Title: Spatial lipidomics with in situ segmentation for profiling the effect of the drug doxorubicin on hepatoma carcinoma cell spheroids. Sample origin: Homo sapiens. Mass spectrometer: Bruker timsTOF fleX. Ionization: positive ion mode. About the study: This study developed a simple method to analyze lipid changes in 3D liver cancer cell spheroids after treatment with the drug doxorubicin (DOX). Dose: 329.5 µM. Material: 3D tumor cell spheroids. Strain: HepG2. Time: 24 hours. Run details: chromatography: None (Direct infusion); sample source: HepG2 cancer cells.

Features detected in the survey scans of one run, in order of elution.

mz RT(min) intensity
395.111 13.37 7.8e3
273.036 13.38 1.6e4
273.036 13.38 1.1e4
732.545 13.38 9.6e3
457.014 13.38 4.9e3
760.575 13.38 1.3e4
786.591 13.38 7.4e3
758.560 13.38 5.9e3
808.573 13.38 5.4e3
361.967 13.40 7.5e3
348.066 13.40 4.4e3
527.152 13.41 5.8e3
395.111 13.42 7.8e3
361.968 13.42 4.1e3
273.036 13.42 1.3e4
381.075 13.44 3.7e3
395.111 13.44 7.2e3
239.103 13.44 4.5e3
273.036 13.44 1.0e4
184.070 13.46 1.7e4
760.575 13.46 1.2e4
786.591 13.46 9.9e3
758.560 13.46 6.2e3
782.557 13.46 5.1e3
808.573 13.46 4.4e3
732.544 13.46 8.9e3
184.070 13.47 2.2e4
273.036 13.47 1.2e4
760.575 13.47 1.1e4
395.111 13.47 6.8e3
733.548 13.47 4.1e3
754.526 13.47 4.6e3
732.545 13.47 9.2e3
760.575 13.49 1.3e4
732.545 13.49 9.9e3
786.591 13.49 5.6e3
706.529 13.49 4.7e3
782.557 13.49 8.8e3
754.526 13.49 6.0e3
457.014 13.49 4.8e3
